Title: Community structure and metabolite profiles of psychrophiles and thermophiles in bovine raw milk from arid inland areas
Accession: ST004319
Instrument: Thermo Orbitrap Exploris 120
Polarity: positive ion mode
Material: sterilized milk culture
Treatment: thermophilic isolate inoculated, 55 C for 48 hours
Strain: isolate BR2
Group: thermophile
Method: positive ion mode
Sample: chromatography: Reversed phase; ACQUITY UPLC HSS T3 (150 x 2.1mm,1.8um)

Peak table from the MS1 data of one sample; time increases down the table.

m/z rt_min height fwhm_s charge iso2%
358.1142 0.87 4.6e4 3 - -
149.9408 0.88 5.2e5 10 - -
271.5267 0.88 1.2e5 2 3 -
165.0552 0.88 1.0e5 2 - -
334.1144 0.88 9.7e4 2 - -
270.1555 0.88 8.1e4 2 - -
173.9608 0.88 6.8e4 9 - -
528.1346 0.88 6.5e4 2 - -
234.1785 0.88 5.9e4 2 - -
273.0954 0.88 3.8e5 3 - -
143.9973 0.88 1.1e5 18 - -
252.1603 0.88 1.1e5 4 - -
684.1749 0.88 1.1e5 3 - -
143.0344 0.88 8.5e4 10 - -
151.9413 0.88 8.4e4 8 - -
300.1997 0.88 8.2e4 5 - -
347.0678 0.88 7.7e4 1 - -
343.9947 0.88 7.3e4 2 - -
153.0412 0.88 6.4e4 2 - -
306.0407 0.88 5.5e4 3 - -
296.1715 0.88 5.3e4 3 - -
271.1788 0.88 5.1e4 3 - -
346.1121 0.88 5.0e4 2 - -
271.2277 0.88 4.7e4 6 - -
174.9575 0.89 2.5e5 7 - -
252.1100 0.89 1.6e5 3 - -
682.1785 0.89 1.2e5 3 - -
170.9616 0.89 1.1e5 9 - -
133.9306 0.89 9.6e4 8 - -
127.0506 0.89 9.2e4 4 - -
667.1782 0.89 8.2e4 7 - -
305.1222 0.89 7.0e4 2 - -
138.5123 0.89 5.5e4 2 - -
213.9837 0.89 4.8e4 7 - -
111.0205 0.89 3.7e5 2 - -
346.2237 0.89 3.2e5 3 1 -
192.1390 0.89 2.2e5 3 1 -
167.0134 0.89 1.4e5 10 - -
236.1288 0.89 9.2e4 3 - -
217.1053 0.89 7.6e4 6 - -
175.9549 0.89 6.2e4 8 - -
110.0203 0.90 3.0e5 2 - -
324.8540 0.90 5.0e4 3 - -
213.1144 0.90 4.8e4 4 - -
125.9867 0.90 3.7e5 3 - -
173.0789 0.90 2.4e5 2 - -
151.0970 0.90 6.9e4 3 - -
293.8560 0.90 6.8e4 3 - -
207.9259 0.90 6.3e4 8 - -
303.8848 0.90 5.7e4 3 - -
261.1319 0.90 4.8e4 6 - -
258.1708 0.91 5.7e4 8 - -
205.9724 0.91 5.2e4 5 - -
176.9534 0.91 1.6e5 9 - -
203.9758 0.91 1.5e5 5 - -
162.9487 0.91 8.2e4 5 - -
180.9594 0.92 1.0e5 6 - -
124.0397 0.94 2.1e5 8 - -
160.9875 0.95 5.0e4 4 - -
142.9767 0.95 4.8e4 5 - -
184.0035 0.95 8.3e4 5 - -
115.9644 0.96 1.1e5 3 - -
201.9769 0.96 1.1e5 4 - -
199.9760 0.96 1.8e5 5 - -
158.9493 0.96 5.1e4 4 - -
169.0065 0.96 4.8e4 9 - -
127.9797 0.97 2.8e5 9 - -
158.9982 0.97 6.4e4 8 - -
176.9597 0.97 5.8e4 4 - -
112.0183 0.97 3.1e5 12 - -
270.0957 0.97 5.9e4 6 - -
102.0132 0.97 5.8e4 1 - -
143.0400 0.98 1.7e5 11 - -
301.1420 0.98 1.7e5 13 - -
139.9884 0.98 1.6e5 20 - -
168.9831 0.98 1.4e5 11 - -
186.9934 0.98 8.3e4 12 - -
100.5102 0.98 5.1e5 3 - -
120.0239 0.98 1.6e5 7 - -
145.9904 0.98 1.1e5 9 - -
100.0114 0.99 1.2e5 52 - -
162.9932 0.99 9.6e4 11 - -
186.0092 0.99 8.9e4 11 - -
141.9837 0.99 7.0e4 12 - -
134.0396 0.99 6.4e4 7 - -
140.9962 1.00 1.6e5 13 - -
101.5090 1.00 1.0e5 32 - -
125.9867 1.00 2.3e5 2 - -
214.0042 1.00 1.6e5 15 - -
110.5222 1.00 7.2e4 10 - -
173.9774 1.00 6.2e4 4 - -
142.9916 1.00 5.8e4 12 - -
113.0171 1.00 5.1e4 9 - -
102.0341 1.01 1.2e5 9 - -
100.0142 1.01 1.0e5 32 - -
111.9848 1.01 6.2e4 17 - -
193.9897 1.01 5.4e4 33 - -
181.0335 1.02 6.4e4 7 - -
111.5222 1.02 7.4e4 10 - -
180.0344 1.03 7.9e4 6 - -
159.0136 1.03 1.8e5 6 - -
149.9614 1.04 4.7e4 14 - -
190.9882 1.04 3.5e5 17 1 -
144.9826 1.04 2.9e5 12 - -
170.9822 1.05 2.5e5 16 - -
125.9866 1.05 2.1e5 2 1 -
115.9644 1.05 2.0e5 5 - -
131.9507 1.05 6.5e4 17 - -
111.9687 1.05 1.7e5 30 - -
166.0187 1.05 4.8e4 7 - -
144.9979 1.06 1.4e5 7 - -
168.0140 1.06 5.1e5 7 1 -
186.9815 1.06 1.1e5 32 - -
167.0179 1.06 5.4e4 6 - -
196.0091 1.06 1.4e5 7 - -
172.9928 1.06 1.1e5 8 - -
114.9660 1.07 6.0e4 73 - -
115.9644 1.07 2.1e5 3 - -
125.9866 1.07 2.0e5 16 - -
154.9824 1.07 4.7e4 7 - -
178.1232 1.08 7.9e4 4 - -
142.9669 1.08 4.0e5 17 - -
294.8637 1.09 6.3e4 11 - -
100.5104 1.09 4.9e5 2 - -
275.8897 1.09 6.1e4 6 - -
276.8976 1.10 1.7e5 6 - -
303.8848 1.11 1.5e5 5 - -
304.8928 1.11 1.3e5 4 - -
282.9113 1.11 1.2e5 47 - -
241.8847 1.11 1.2e5 31 - -
139.9637 1.11 1.1e5 62 - -
259.8953 1.11 9.9e4 18 1 -
161.9701 1.11 8.2e4 16 - -
149.9566 1.11 5.6e4 9 - -
124.9563 1.11 5.1e4 18 - -
200.9730 1.12 4.6e5 170 - -
117.9599 1.12 1.1e5 61 - -
192.1600 1.12 6.1e4 3 - -
142.9595 1.12 4.8e4 5 - -
163.9408 1.12 7.1e4 73 - -
123.0557 1.12 5.6e4 5 - -
124.0873 1.13 5.0e5 3 1 -
145.0500 1.13 4.1e5 3 1 -
127.0394 1.13 2.8e5 22 1 -
298.1870 1.13 2.2e5 3 - -
296.1714 1.13 1.7e5 3 - -
156.1388 1.13 1.4e5 2 - -
163.1235 1.13 1.3e5 3 - -
523.1787 1.13 1.1e5 2 - -
154.0278 1.13 9.7e4 2 - -
291.0850 1.13 9.1e4 3 - -
269.0889 1.13 8.6e4 2 - -
170.0817 1.13 6.3e4 3 - -
270.1557 1.13 5.1e5 2 1 -
158.1544 1.13 4.6e5 2 1 -
160.1337 1.13 3.6e5 2 1 -
347.0673 1.13 2.9e5 2 1 -
521.3367 1.13 2.9e5 2 1 29
353.0542 1.13 2.8e5 2 1 17
128.9512 1.13 2.6e5 12 - -
384.2242 1.13 2.5e5 1 1 -
268.1400 1.13 2.4e5 2 1 -
252.1100 1.13 2.4e5 2 - -
140.9876 1.13 2.2e5 2 - -
352.1250 1.13 1.7e5 2 - -
165.0552 1.13 1.5e5 2 - -
163.0606 1.13 1.4e5 2 - -
334.1144 1.13 1.4e5 2 - -
146.1180 1.13 1.3e5 2 - -
162.9721 1.13 1.3e5 2 - -
150.0588 1.13 1.3e5 2 - -
153.0412 1.13 1.2e5 2 - -
166.5550 1.13 1.2e5 2 - -
261.0954 1.13 1.1e5 3 - -
527.2329 1.13 1.1e5 1 - -
385.3443 1.13 1.0e5 2 - -
163.0332 1.13 1.0e5 2 - -
307.0483 1.13 1.0e5 2 - -
345.0030 1.13 1.0e5 2 - -
230.9833 1.13 9.8e4 2 - -
352.0465 1.13 9.3e4 2 - -
525.2172 1.13 9.1e4 1 - -
304.0251 1.13 8.5e4 2 - -
320.0201 1.13 7.7e4 1 - -
160.9725 1.13 7.6e4 3 - -
287.1114 1.13 7.6e4 2 - -
203.9987 1.13 7.2e4 2 - -
108.0811 1.13 7.2e4 3 - -
114.0553 1.13 6.9e4 3 - -
128.1074 1.13 6.3e4 2 - -
262.0144 1.13 6.2e4 2 - -
126.0666 1.13 6.2e4 2 - -
193.1756 1.13 6.0e4 2 - -
348.0519 1.13 5.7e4 2 - -
215.1397 1.13 5.5e4 2 - -
300.1664 1.13 5.5e4 2 - -
117.0550 1.13 5.4e4 4 - -
121.0400 1.13 5.2e4 2 - -
153.0544 1.13 5.1e4 1 - -
203.1787 1.13 4.8e4 2 - -
